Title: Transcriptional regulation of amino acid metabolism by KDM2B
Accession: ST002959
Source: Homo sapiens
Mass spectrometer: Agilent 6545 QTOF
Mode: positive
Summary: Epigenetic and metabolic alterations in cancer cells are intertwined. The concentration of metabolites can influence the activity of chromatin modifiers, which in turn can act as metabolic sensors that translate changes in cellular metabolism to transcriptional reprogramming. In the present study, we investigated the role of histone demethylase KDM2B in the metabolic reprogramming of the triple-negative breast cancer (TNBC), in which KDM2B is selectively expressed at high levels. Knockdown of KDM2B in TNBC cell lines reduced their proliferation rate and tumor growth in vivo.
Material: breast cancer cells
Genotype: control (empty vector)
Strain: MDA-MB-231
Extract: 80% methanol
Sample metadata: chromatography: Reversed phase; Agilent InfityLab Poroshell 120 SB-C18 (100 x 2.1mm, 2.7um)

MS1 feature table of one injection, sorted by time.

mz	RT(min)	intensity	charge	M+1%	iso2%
244.1804	18.99	4.0e5	-	-	-
87.0921	18.99	4.0e5	-	-	-
155.1538	18.99	2.9e5	-	-	-
151.1226	18.99	2.9e5	-	-	-
290.2583	18.99	2.1e5	-	-	-
259.1799	18.99	1.9e5	-	-	-
183.1599	18.99	1.9e5	-	-	-
205.1694	19.00	6.6e5	-	-	-
210.1959	19.00	6.1e5	-	-	-
278.2218	19.00	3.3e5	-	-	-
233.1644	19.00	2.7e5	-	-	-
248.2115	19.00	2.2e5	-	-	-
261.1952	19.00	1.7e5	-	-	-
302.2221	19.00	1.7e5	-	-	-
192.1571	19.01	1.5e6	-	-	-
86.0969	19.01	7.4e5	-	-	-
350.8176	19.01	6.8e5	-	-	-
161.1646	19.01	6.4e5	1	11	-
196.1804	19.01	4.4e5	-	-	-
224.2113	19.01	3.6e5	-	-	-
266.2222	19.01	2.4e5	-	-	-
236.2114	19.01	2.0e5	-	-	-
318.7910	19.01	1.8e5	-	-	-
314.2222	19.01	1.7e5	-	-	-
145.9895	19.03	1.0e6	-	-	-
203.1537	19.03	4.8e5	-	-	-
260.2116	19.03	2.5e5	-	-	-
243.1848	19.03	2.3e5	-	-	-
206.1649	19.03	1.8e5	-	-	-
182.1647	19.04	4.2e5	-	-	-
168.1489	19.04	2.2e5	-	-	-
234.1961	19.05	5.3e5	-	-	-
230.1648	19.05	5.0e5	-	-	-
139.0541	19.05	3.5e5	-	-	-
178.1417	19.06	8.2e5	-	-	-
127.0344	19.06	3.9e5	-	-	-
278.0377	19.06	2.2e5	-	-	-
231.1849	19.07	9.1e5	-	-	-
396.8237	19.07	3.7e5	-	-	-
186.1960	19.07	2.5e5	-	-	-
179.1540	19.08	1.0e6	1	12	-
193.1695	19.08	8.2e5	-	-	-
228.1488	19.08	3.6e5	-	-	-
194.1172	19.08	3.5e5	-	-	-
134.0962	19.08	3.2e5	-	-	-
592.9347	19.08	2.3e5	-	-	-
148.1117	19.09	4.8e5	-	-	-
222.1958	19.09	1.8e5	-	-	-
239.9919	19.12	3.2e5	-	-	-
217.1694	19.12	3.1e5	-	-	-
199.1797	19.12	2.7e5	-	-	-
790.2406	19.12	2.5e5	-	-	-
220.1806	19.12	2.4e5	-	-	-
263.9005	19.12	1.8e5	-	-	-
198.1961	19.13	2.5e5	-	-	-
593.0579	19.13	1.7e5	-	-	-
230.9345	19.14	6.9e5	-	-	-
141.1041	19.14	2.7e5	-	-	-
362.8857	19.14	2.0e5	-	-	-
165.1381	19.15	4.1e5	-	-	-
677.6360	19.15	1.9e5	-	-	-
948.0872	19.16	2.9e5	-	-	-
293.9317	19.16	2.6e5	-	-	-
395.4053	19.16	2.5e5	-	-	-
264.2065	19.16	2.0e5	-	-	-
246.1960	19.17	5.7e5	-	-	-
677.4921	19.17	2.8e5	-	-	-
495.7404	19.17	1.9e5	-	-	-
137.9909	19.17	1.8e5	-	-	-
125.0389	19.18	4.6e5	-	-	-
153.0334	19.18	3.1e5	-	-	-
790.0749	19.18	2.1e5	-	-	-
948.2874	19.18	1.9e5	-	-	-
393.8204	19.18	1.7e5	-	-	-
395.8148	19.19	7.4e5	-	-	-
163.1228	19.19	4.0e5	-	-	-
363.7891	19.19	2.2e5	-	-	-
253.2379	19.19	1.9e5	-	-	-
953.2923	19.19	1.8e5	-	-	-
182.0230	19.21	9.0e5	-	-	-
146.1729	19.21	1.9e5	-	-	-
304.9270	19.22	4.1e5	-	-	-
242.1646	19.22	1.9e5	-	-	-
240.2178	19.26	2.0e5	-	-	-
790.4084	19.26	1.9e5	-	-	-
364.7967	19.27	4.4e5	-	-	-
149.9972	19.28	3.1e5	-	-	-
281.9110	19.30	5.2e5	-	-	-
188.2116	19.30	4.6e5	-	-	-
194.0071	19.31	5.3e5	-	-	-
440.8127	19.33	2.1e5	-	-	-
294.9195	19.34	5.9e5	-	-	-
205.0026	19.35	4.4e5	-	-	-
109.0317	19.39	2.9e5	-	-	-
299.8773	19.39	2.0e5	-	-	-
272.9168	19.40	6.4e5	-	-	-
307.9108	19.42	1.7e5	-	-	-
309.9062	19.55	1.2e6	-	-	-
185.9736	19.55	3.0e5	-	-	-
472.4533	19.55	1.7e5	-	-	-
210.9893	19.56	4.6e5	-	-	-
171.0332	19.59	4.3e5	-	-	-
161.9809	19.63	4.6e5	-	-	-
199.1798	19.70	1.9e5	-	-	-
277.8801	19.70	1.8e5	-	-	-
308.8984	19.71	2.5e5	-	-	-
576.3866	19.82	1.7e5	-	-	-
187.0074	20.09	1.2e6	-	-	-
168.0074	20.14	2.2e5	-	-	-
331.3022	20.21	2.6e5	-	-	-
445.4610	20.21	1.8e5	1	15	-
127.0752	20.27	1.7e5	-	-	-
412.4046	20.60	2.4e5	-	-	-
157.1221	20.60	1.8e5	-	-	-
100.0759	20.65	4.3e5	-	-	-
133.1010	20.66	1.0e6	-	-	-
100.1123	20.76	3.9e5	-	-	-
131.9740	21.00	1.7e5	-	-	-
412.4045	21.02	1.9e5	-	-	-
100.0759	21.05	3.7e5	-	-	-
412.4046	21.21	1.8e5	-	-	-
412.4325	21.30	2.0e5	-	-	-
100.1123	21.34	4.0e5	-	-	-
412.4047	21.34	2.1e5	-	-	-
153.1272	21.38	1.7e5	-	-	-
153.0908	21.44	1.7e5	-	-	-
412.4323	21.45	2.3e5	-	-	-
87.0444	21.70	1.7e5	-	-	-
127.1116	21.70	1.7e5	-	-	-
100.1123	21.72	3.6e5	-	-	-
148.9733	21.83	3.0e5	-	-	-
127.1115	21.90	1.7e5	-	-	-
162.9888	21.91	3.5e5	-	-	-
153.0908	21.92	1.8e5	-	-	-
161.9692	21.93	2.3e5	-	-	-
100.0759	21.95	3.9e5	-	-	-
149.0120	21.97	2.9e5	-	-	-
87.0921	22.02	1.9e5	-	-	-
131.9740	22.06	2.1e5	-	-	-
412.4045	22.06	1.8e5	-	-	-
149.0957	22.11	2.5e5	-	-	-
172.9764	22.18	7.3e5	-	-	-
161.9692	22.21	2.2e5	-	-	-
100.0759	22.39	3.6e5	-	-	-
149.0120	22.40	2.6e5	-	-	-
161.9692	22.41	2.1e5	-	-	-
127.1116	22.44	1.8e5	-	-	-
87.0921	22.46	1.8e5	-	-	-
127.0752	22.50	1.7e5	-	-	-
161.9808	22.55	2.3e5	-	-	-
161.9691	22.68	2.6e5	-	-	-
161.9808	23.12	2.2e5	-	-	-
100.1123	23.25	3.8e5	-	-	-
153.0908	23.33	1.7e5	-	-	-
100.0759	23.54	4.1e5	-	-	-
87.0922	23.55	1.7e5	-	-	-
161.9810	23.68	2.1e5	-	-	-
87.0922	23.79	1.7e5	-	-	-
173.0283	23.90	5.1e5	-	-	-
98.9844	23.90	2.3e5	-	-	-
172.9764	24.01	5.0e5	-	-	-
100.1123	24.01	4.6e5	-	-	-
412.4323	24.01	1.9e5	-	-	-
131.9611	24.01	1.8e5	-	-	-
173.0283	24.06	4.9e5	-	-	-
172.9765	24.13	4.9e5	-	-	-
161.9692	24.13	2.4e5	-	-	-
153.0908	24.17	1.8e5	-	-	-
161.9811	24.25	2.5e5	-	-	-
131.9740	24.28	1.7e5	-	-	-
87.0921	24.35	1.7e5	-	-	-
99.0443	24.36	2.0e5	-	-	-
161.9691	24.39	2.2e5	-	-	-
98.9844	24.63	2.2e5	-	-	-
161.9812	24.77	2.1e5	-	-	-
99.0443	24.80	2.0e5	-	-	-
87.0922	24.99	1.7e5	-	-	-
161.9811	25.04	2.3e5	-	-	-
161.9811	25.21	2.3e5	-	-	-
99.0443	25.26	1.9e5	-	-	-
161.9691	25.40	2.0e5	-	-	-
100.0759	25.45	5.3e5	-	-	-
161.9809	25.45	2.3e5	-	-	-
131.9612	25.65	1.7e5	-	-	-
99.0442	25.68	2.0e5	-	-	-
199.1801	25.73	1.9e5	-	-	-
99.0442	25.75	2.2e5	-	-	-
161.9691	25.75	2.1e5	-	-	-
87.0921	25.95	1.7e5	-	-	-
161.9809	25.96	2.3e5	-	-	-
87.0444	25.96	1.7e5	-	-	-
98.9844	25.97	2.0e5	-	-	-
412.4323	25.97	1.7e5	-	-	-
99.0443	26.03	2.2e5	-	-	-
161.9691	26.20	2.2e5	-	-	-
98.9844	26.22	2.1e5	-	-	-
99.0442	26.30	2.1e5	-	-	-
98.9844	26.40	2.0e5	-	-	-
99.0442	26.44	2.1e5	-	-	-
153.0908	26.49	1.7e5	-	-	-
